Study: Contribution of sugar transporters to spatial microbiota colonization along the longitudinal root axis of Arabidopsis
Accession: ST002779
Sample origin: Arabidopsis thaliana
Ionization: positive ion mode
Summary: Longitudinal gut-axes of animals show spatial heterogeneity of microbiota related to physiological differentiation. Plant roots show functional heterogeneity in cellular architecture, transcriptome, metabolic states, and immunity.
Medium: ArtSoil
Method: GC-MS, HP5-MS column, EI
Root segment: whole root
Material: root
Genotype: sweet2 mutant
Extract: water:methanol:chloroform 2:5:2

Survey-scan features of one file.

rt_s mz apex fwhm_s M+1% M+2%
675 144.0 3.3e3 2 - -
675 164.0 2.4e3 2 - -
675 306.1 2.1e4 2 30 16
675 149.0 2.0e4 3 13 -
675 131.0 1.4e4 4 - -
675 163.1 1.0e4 2 - -
675 190.1 8.9e3 2 - -
675 70.0 8.3e3 2 - -
675 349.1 7.8e3 2 34 17
675 115.0 7.6e3 2 - -
675 143.0 4.9e3 3 - -
675 135.0 3.2e3 4 - -
675 262.1 2.2e3 2 - -
675 99.0 4.0e3 3 - -
675 98.0 3.6e3 3 - -
675 72.1 1.3e4 3 - -
675 103.0 7.4e3 4 - -
676 66.0 6.3e3 3 - -
676 141.0 3.7e3 3 - -
676 71.0 3.2e3 4 - -
676 107.7 3.0e3 2 - -
676 121.5 1.7e4 2 - -
676 154.0 7.8e3 2 - -
676 214.0 7.0e3 2 - -
676 228.1 6.4e3 2 - -
676 112.0 5.4e3 2 - -
676 273.1 5.3e3 2 - -
676 86.0 5.1e3 3 - -
676 93.5 4.6e3 1 - -
676 80.0 2.7e3 3 - -
676 215.0 2.3e3 3 - -
676 140.0 1.3e4 2 - -
676 83.1 4.5e3 3 - -
676 67.0 4.3e3 2 - -
676 82.0 4.2e3 2 - -
676 113.0 3.3e3 3 - -
676 110.0 3.2e3 3 - -
676 89.0 2.3e3 5 - -
676 85.0 4.7e3 3 - -
676 93.8 3.6e3 2 - -
676 124.0 2.5e3 2 - -
676 274.1 2.3e3 2 - -
676 81.0 2.3e3 3 - -
677 61.0 1.0e4 2 10 -
677 96.1 1.0e4 2 - -
677 237.1 4.4e3 2 - -
677 97.0 3.6e3 3 - -
677 283.1 3.2e3 2 - -
677 170.0 3.1e3 3 - -
677 222.0 2.6e3 4 - -
677 95.0 2.4e3 2 - -
677 108.0 2.4e3 1 - -
677 238.0 2.2e3 2 - -
677 171.1 5.1e3 4 - -
677 254.1 2.5e3 2 - -
677 186.0 7.5e3 2 - -
677 201.0 2.3e3 2 - -
677 224.0 2.3e3 2 - -
677 240.0 2.2e3 2 - -
677 276.1 6.5e3 2 32 16
677 198.0 2.2e3 3 - -
677 297.1 2.5e3 2 - -
679 101.0 4.0e3 2 - -
679 355.0 2.3e3 2 - -
679 130.0 1.6e4 2 - -
679 117.0 7.9e3 2 - -
679 144.8 7.3e3 2 - -
679 116.0 4.2e3 2 - -
679 219.0 3.1e3 2 - -
679 204.0 2.3e3 2 - -
680 143.0 2.2e4 2 - -
680 172.1 1.8e4 2 - -
680 142.1 1.7e4 2 - -
680 133.0 1.4e4 2 - -
680 131.0 1.3e4 2 - -
680 146.1 9.2e3 2 - -
680 214.1 6.3e3 2 - -
680 221.1 5.7e3 2 - -
680 68.0 4.1e3 2 - -
680 132.0 4.1e3 2 - -
680 128.1 3.8e3 2 - -
680 102.0 3.8e3 2 - -
680 187.0 2.3e3 2 - -
680 144.2 8.2e3 2 - -
680 114.0 5.2e3 2 - -
680 112.0 2.6e3 2 - -
680 204.0 2.3e3 2 - -
682 299.0 5.5e3 2 31 17
682 343.1 2.3e3 2 37 27
683 144.1 6.5e3 2 - -
683 95.0 3.9e3 2 - -
683 145.0 2.7e3 2 - -
683 229.1 2.0e4 2 23 -
683 159.1 2.0e4 2 19 9
683 157.1 1.7e4 2 18 -
683 83.1 1.7e4 2 - -
683 213.1 1.5e4 2 19 -
683 111.1 1.3e4 2 14 28
683 115.1 1.3e4 2 - -
683 139.1 1.1e4 2 18 29
683 143.0 1.1e4 2 - -
683 109.1 7.8e3 2 - -
683 132.0 7.3e3 2 - -
683 175.1 4.2e3 2 - -
683 252.0 3.9e3 2 - -
683 96.1 3.7e3 2 - -
683 87.0 3.6e3 2 - -
683 201.1 3.4e3 2 - -
683 245.1 2.0e4 2 22 8
683 231.1 1.8e4 2 27 8
683 216.1 7.7e3 2 - -
683 215.1 5.5e3 2 - -
683 217.1 5.0e3 3 - -
683 257.1 2.6e3 2 - -
684 172.1 3.8e3 2 - -
684 171.1 1.4e4 2 - -
684 100.0 6.1e3 2 - -
684 199.0 3.5e3 2 - -
684 329.1 4.8e3 1 33 23
688 278.2 1.5e4 2 22 7
688 221.1 5.9e3 2 24 17
688 120.0 5.3e3 2 - -
688 146.1 3.7e3 2 - -
689 243.1 3.2e3 2 28 -
689 245.0 3.3e3 2 20 -
690 112.0 2.3e3 2 - -
691 239.0 1.9e4 2 25 11
691 342.2 1.0e4 1 29 17
692 447.1 1.2e4 2 41 24
692 292.1 8.5e3 2 - -
692 293.1 3.1e3 2 - -
692 205.1 4.9e3 2 23 -
692 220.1 4.7e3 2 - -
692 143.0 2.3e3 3 - -
692 221.0 2.3e3 2 - -
692 83.0 4.6e3 2 - -
692 231.1 2.9e3 2 - -
693 191.0 4.5e3 3 - -
694 232.0 3.7e3 2 - -
694 217.1 4.7e3 2 - -
696 218.1 3.8e3 2 - -
696 220.0 4.3e3 2 - -
696 243.2 7.0e3 2 28 -
697 207.0 1.3e4 2 21 21
697 341.0 7.3e3 2 35 21
697 324.9 2.4e3 2 - -
698 295.1 8.8e3 2 28 22
698 355.0 5.8e3 2 34 22
698 281.1 4.4e3 2 - -
698 267.0 3.4e3 3 - -
698 219.1 7.1e3 2 - -
699 159.0 2.5e3 2 - -
700 83.0 3.5e3 2 - -
701 257.1 2.5e3 1 - -
701 130.0 1.6e4 2 - -
701 362.2 6.0e3 1 34 18
701 115.0 5.9e3 2 - -
701 117.0 5.3e3 3 - -
701 220.0 4.2e3 2 - -
701 232.0 3.9e3 2 28 19
701 305.1 3.0e3 1 32 -
701 292.1 7.5e3 2 34 18
702 205.0 4.9e3 2 - -
702 204.0 5.6e3 2 - -
704 383.2 4.1e3 2 - -
704 83.1 2.7e3 2 - -
704 126.0 4.5e3 5 - -
704 169.1 4.0e3 2 - -
704 201.1 2.3e3 2 - -
705 447.1 4.6e3 2 37 -
705 129.1 4.8e3 3 - -
705 247.1 3.9e3 2 22 -
705 198.0 3.8e3 2 - -
705 157.0 2.3e3 3 - -
705 156.0 3.0e3 5 - -
706 185.0 2.3e3 6 - -
707 70.1 5.1e3 3 - -
707 110.0 4.8e3 3 - -
707 363.1 2.0e4 2 22 7
707 224.1 3.2e3 2 - -
708 115.1 6.3e3 2 - -
708 299.1 1.8e4 2 25 15
708 132.1 6.3e3 2 - -
708 116.0 5.6e3 2 - -
708 100.0 5.3e3 3 - -
708 118.0 3.8e3 2 - -
708 314.0 2.4e3 2 - -
708 91.0 8.8e3 2 13 -
708 105.1 6.4e3 2 - -
708 146.1 6.2e3 3 - -
708 102.0 5.8e3 2 - -
708 315.1 4.6e3 2 33 18
708 133.1 2.0e4 2 - -
708 84.0 9.5e3 2 - -
708 103.0 6.8e3 3 - -
708 104.0 3.8e3 2 - -
708 250.1 9.1e3 2 25 -
708 117.0 5.5e3 3 - -
709 159.0 2.4e3 2 - -
709 71.0 2.3e3 3 - -
709 83.1 2.5e3 2 - -
709 153.0 3.1e3 2 - -
709 272.1 3.7e3 2 27 15
709 369.1 3.1e3 2 30 15
710 184.0 7.6e3 7 - -
713 71.0 2.4e3 2 - -
715 141.0 2.8e3 3 - -
715 177.0 2.4e3 2 - -
716 116.0 1.5e4 2 - -
716 100.0 4.9e3 3 - -
716 231.1 4.7e3 2 - -
716 143.0 4.0e3 2 - -
716 132.0 3.5e3 3 - -
716 261.1 3.3e3 2 - -
716 128.0 3.2e3 2 - -
716 244.0 2.9e3 2 - -
716 233.1 2.8e3 2 - -
716 70.0 2.4e3 3 - -
716 186.0 2.3e3 4 - -
716 144.0 2.2e3 2 - -
716 149.0 1.5e4 3 14 -
716 118.0 4.2e3 2 - -
716 101.0 2.5e3 3 - -
716 393.1 2.3e3 2 - -
716 117.0 2.0e4 2 - -
716 221.0 2.6e3 3 - -
716 205.1 1.9e4 2 23 -
716 234.1 1.2e4 2 24 11
716 191.0 5.9e3 3 - -
716 133.0 5.8e3 9 - -
717 71.0 3.0e3 3 - -
717 218.1 7.1e3 3 - -
717 219.0 2.9e3 2 - -
717 217.1 1.6e4 2 - -
718 155.1 5.9e3 3 - -
718 125.0 3.1e3 2 - -
718 173.1 2.9e3 2 - -
719 301.1 2.6e3 2 - -
719 283.0 3.7e3 3 26 -
719 154.0 2.4e3 2 - -
719 227.1 8.1e3 2 23 14
719 344.1 4.3e3 1 30 18
720 211.0 1.1e4 3 - -
720 243.0 2.3e3 5 - -
722 156.0 7.2e3 2 - -
722 157.0 3.7e3 3 - -
723 327.1 4.2e3 2 - -
724 244.1 3.8e3 3 - -
725 217.1 1.5e4 2 25 18
726 292.1 2.6e3 2 32 -
727 159.0 4.7e3 2 - -
727 186.0 3.6e3 2 - -
728 188.0 3.6e3 3 - -
728 216.1 4.0e3 2 - -
728 170.0 2.7e3 2 - -
728 70.1 9.5e3 2 - -
728 243.1 3.3e3 2 - -
728 102.0 4.3e3 2 - -
728 162.0 3.1e3 2 - -
728 146.0 2.6e3 2 - -
730 83.0 2.7e3 3 - -
730 245.2 1.0e4 2 - -
730 321.1 3.9e3 2 - -
730 116.0 3.8e3 3 - -
730 172.0 3.2e3 2 - -
731 258.1 2.2e4 2 23 13
731 130.1 1.5e4 3 - -
731 131.0 1.4e4 3 - -
731 140.0 1.1e4 2 - -
731 320.1 1.0e4 2 - -
731 72.1 8.6e3 2 - -
731 114.1 8.4e3 2 - -
731 132.0 8.0e3 2 - -
731 117.0 7.6e3 2 - -
731 113.0 6.7e3 2 - -
731 103.0 6.1e3 3 - -
731 214.0 5.3e3 2 - -
731 203.1 4.9e3 2 - -
731 112.0 3.6e3 2 - -
731 99.0 3.2e3 2 - -
731 61.0 3.1e3 3 - -
731 98.0 2.8e3 2 - -
731 141.0 2.6e3 2 - -
731 163.0 2.3e3 2 - -
731 274.1 1.0e4 2 25 20
731 221.1 9.6e3 2 25 -
731 115.1 7.9e3 2 - -
731 174.1 6.9e3 2 - -
731 202.1 6.8e3 2 - -
731 101.0 6.7e3 2 - -
731 216.0 4.5e3 2 - -
731 244.1 3.9e3 2 - -
731 135.0 3.9e3 2 - -
731 189.0 3.1e3 4 - -
731 155.1 3.0e3 3 - -
731 119.0 2.7e3 2 - -
731 273.1 2.4e3 2 - -
731 190.0 2.5e3 2 - -
731 154.0 3.0e3 2 - -
731 217.1 1.0e4 2 - -
732 255.0 2.5e3 2 - -
732 146.1 5.8e3 2 - -
732 201.0 2.8e3 2 - -
732 173.0 2.6e3 3 - -
734 267.1 1.7e4 2 23 15
734 223.1 1.4e4 2 22 11
734 193.0 8.5e3 2 24 10
734 282.1 5.1e3 2 31 11
734 262.1 1.3e4 2 25 11
736 204.0 2.2e3 4 - -
736 111.0 2.3e3 2 - -
736 108.1 1.1e4 2 - -
736 97.1 9.4e3 2 - -
736 100.1 8.5e3 3 - -
736 68.1 3.9e3 2 - -
736 87.0 2.8e3 3 - -
737 185.1 2.0e4 2 13 7
737 110.1 1.9e4 2 - -
737 69.0 1.7e4 3 - -
737 83.1 1.4e4 2 - -
737 94.1 8.7e3 2 - -
737 136.1 8.2e3 2 - -
737 80.1 7.6e3 2 - -
737 170.1 7.6e3 2 19 -
737 81.0 7.4e3 2 - -
737 95.1 6.6e3 2 - -
737 67.0 6.3e3 2 - -
737 93.0 5.7e3 2 - -
737 62.0 5.5e3 2 - -
737 91.0 5.1e3 2 - -
737 266.1 4.4e3 2 - -
737 119.0 2.7e3 2 - -
737 145.1 2.7e3 3 - -
737 121.1 2.6e3 2 - -
737 82.1 1.1e4 2 - -
737 122.1 6.2e3 2 - -
737 109.1 4.8e3 2 - -
737 63.0 2.7e3 2 - -
737 120.0 2.4e3 3 - -
740 213.1 3.3e3 2 - -
740 216.1 1.1e4 2 - -
740 231.1 7.8e3 2 - -
740 303.1 6.7e3 2 30 23
740 218.1 5.5e3 2 - -
740 172.1 4.1e3 2 - -
740 217.1 7.0e3 3 - -
740 114.0 3.7e3 2 - -
740 141.0 2.6e3 2 - -
741 204.1 6.9e3 2 - -
741 333.1 2.8e3 2 30 21
741 197.1 4.3e3 2 - -
741 86.0 2.9e3 3 - -
741 89.0 2.8e3 3 - -
741 286.1 2.6e3 2 - -
742 397.2 6.4e3 2 36 18
742 377.1 5.5e3 2 24 11
743 226.0 2.8e3 1 - -
743 246.1 2.5e3 2 - -
743 117.0 1.4e4 2 15 -
743 132.0 6.1e3 2 - -
743 257.2 1.6e4 2 23 14
743 129.0 7.5e3 2 - -
743 145.0 3.2e3 2 - -
743 173.0 2.7e3 2 - -
745 211.0 4.4e3 2 - -
745 283.0 2.8e3 3 - -
746 214.2 6.0e3 2 - -
748 189.0 4.5e3 2 - -
748 591.2 3.4e3 2 61 -
748 295.0 3.0e3 4 - -
748 429.1 2.6e3 2 33 22
748 326.0 4.2e3 2 - -
749 271.1 4.5e3 2 30 16
750 384.9 8.4e3 2 38 -
750 386.9 2.7e3 2 36 19
750 342.0 2.4e3 4 - -
750 415.0 2.1e4 2 43 -
750 267.0 1.8e4 2 27 22
750 327.0 1.7e4 2 32 24
750 207.0 1.5e4 3 22 13
750 341.0 5.9e3 4 - -
750 339.0 5.2e3 2 - -
750 249.0 3.0e3 2 26 -
750 231.1 3.0e3 3 - -
750 400.0 2.9e3 2 - -
750 145.0 2.8e3 3 - -
750 251.0 2.6e3 2 - -
750 473.0 2.5e3 2 - -
750 245.1 9.2e3 2 23 22
750 417.0 6.6e3 2 31 14
750 133.0 6.5e3 3 - -
750 325.0 6.0e3 2 - -
750 399.0 5.6e3 2 - -
750 191.0 5.3e3 3 - -
750 489.1 5.2e3 2 51 -
750 205.0 4.9e3 3 - -
750 193.0 2.9e3 3 - -
750 382.9 2.7e3 2 35 -
750 265.0 4.0e3 2 - -
750 577.2 3.2e3 2 61 -
